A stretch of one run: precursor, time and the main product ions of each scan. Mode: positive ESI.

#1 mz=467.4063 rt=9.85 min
> 85.1069  5
> 101.0600  5
> 147.1115  6
> 159.1012  9
> 206.1556  5
> 241.1424  6
> 249.1040  5
> 267.1579  6
> 329.2550  6
> 351.1876  6
> 387.2098  6
> 452.3937  5
> 465.2727  9
> 467.4065  100

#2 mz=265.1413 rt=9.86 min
> 109.1021  13
> 139.0696  12
> 165.1125  12
> 173.0925  9
> 175.1070  10
> 195.0931  12
> 204.0856  8
> 206.1299  13
> 208.1183  10
> 221.1090  11
> 231.1411  8
> 235.0991  12
> 249.1434  16
> 265.1410  100

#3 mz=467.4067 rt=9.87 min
> 208.0985  5
> 242.2894  5
> 267.1593  6
> 267.1898  5
> 270.3086  5
> 281.0458  5
> 365.2141  6
> 435.2735  5
> 449.3085  5
> 456.3394  5
> 464.5125  5
> 465.3828  5
> 465.8976  5
> 467.4057  100

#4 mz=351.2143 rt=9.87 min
> 89.0639  10
> 92.9842  8
> 141.1665  10
> 151.0966  13
> 173.0639  8
> 216.9271  11
> 311.1290  8
> 323.8451  9
> 333.2072  9
> 334.3180  8
> 335.2810  14
> 336.2845  15
> 349.1960  42
> 351.2132  100

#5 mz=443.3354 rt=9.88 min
> 133.0984  8
> 190.1079  9
> 251.1290  8
> 258.1269  7
> 261.1115  6
> 299.1693  8
> 329.1724  10
> 344.1488  8
> 355.2043  11
> 399.2375  8
> 441.1961  10
> 441.2541  7
> 441.3139  15
> 443.3366  100

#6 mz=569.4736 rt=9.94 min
> 117.0882  9
> 124.0887  5
> 158.9631  5
> 226.9510  20
> 227.9603  5
> 294.9314  8
> 347.1088  5
> 362.9300  9
> 430.9230  7
> 493.3669  5
> 543.3905  5
> 567.4552  10
> 567.6353  9
> 569.4727  100

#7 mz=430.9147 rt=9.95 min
> 158.9621  49
> 182.1209  9
> 226.9514  100
> 228.9529  8
> 245.1256  13
> 281.2021  10
> 294.9409  8
> 317.1396  9
> 361.2429  9
> 362.9344  21
> 363.9230  8
> 409.7201  12
> 429.2014  10
> 429.3185  45

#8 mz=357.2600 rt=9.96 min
> 90.0910  10
> 124.0598  7
> 125.0805  8
> 151.0850  10
> 154.0858  6
> 190.1403  10
> 264.9840  6
> 273.8693  7
> 297.1501  11
> 311.1632  7
> 338.1737  8
> 345.7282  7
> 355.2828  92
> 357.2614  100

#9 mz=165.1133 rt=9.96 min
> 82.0265  11
> 107.0602  79
> 121.9717  12
> 122.0749  17
> 123.0786  18
> 124.0857  79
> 125.0827  12
> 131.9743  16
> 137.0977  16
> 148.0890  82
> 149.0684  11
> 149.0927  22
> 154.0340  16
> 165.1112  100

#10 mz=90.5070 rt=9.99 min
> 78.0007  9
> 79.0164  81
> 84.0026  7
> 87.0025  54
> 88.0050  41
> 88.0234  100
> 88.0833  7
> 88.9399  5

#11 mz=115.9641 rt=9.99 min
> 74.9370  23
> 75.9426  19
> 92.0031  17
> 92.9476  19
> 95.0581  20
> 97.9543  24
> 97.9701  12
> 98.9564  15
> 101.9270  9
> 102.9472  20
> 104.0089  22
> 115.9648  100

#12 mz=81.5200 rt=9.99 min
> 79.0174  100
> 79.4506  1
> 79.5187  7

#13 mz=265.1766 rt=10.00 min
> 97.1042  81
> 121.0644  77
> 165.1134  87
> 169.0878  89
> 191.1065  76
> 200.9394  77
> 204.9809  90
> 207.1221  89
> 235.9561  83
> 240.8428  74
> 243.1064  87
> 245.0725  84
> 248.8981  100
> 249.9610  84

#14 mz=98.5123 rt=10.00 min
> 77.0222  5
> 77.9992  15
> 78.9976  4
> 79.0180  8
> 82.9971  6
> 84.9435  4
> 86.0071  5
> 87.0037  100
> 88.0042  20
> 88.0223  13
> 95.0270  4
> 96.0101  42
> 97.0094  31

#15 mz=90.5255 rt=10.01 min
> 77.9989  16
> 78.9985  12
> 79.0179  89
> 80.9943  15
> 82.0012  18
> 87.0032  66
> 87.8940  8
> 88.0043  36
> 88.0223  100
> 88.9998  9

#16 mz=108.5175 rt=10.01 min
> 85.9469  19
> 87.0036  100
> 88.0030  19
> 88.0216  21
> 89.0065  18
> 90.9470  25
> 96.0097  54
> 97.0062  19
> 97.9247  18
> 98.0138  89
> 99.0117  39
> 99.9456  19
> 100.0211  20
> 106.1383  18

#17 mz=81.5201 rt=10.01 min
> 78.5001  5
> 78.9923  13
> 79.0183  100
> 79.0930  9
> 79.1496  4
> 79.4080  2
> 79.4807  4
> 79.5197  10
> 79.7272  5

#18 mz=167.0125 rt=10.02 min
> 84.0444  14
> 84.9596  100
> 102.9725  23
> 113.9683  17
> 122.0638  14
> 123.0807  14
> 125.0811  14
> 125.9851  72
> 128.9677  14
> 131.0804  14
> 143.9962  41
> 144.9881  14
> 152.9993  15
> 162.0073  21

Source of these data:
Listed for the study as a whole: Homo sapiens, environmental samples
Acquired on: maXis
Preparation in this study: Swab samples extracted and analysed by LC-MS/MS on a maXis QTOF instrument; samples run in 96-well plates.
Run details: material: house wall surface
Dataset: Amazon skin and environmental samples
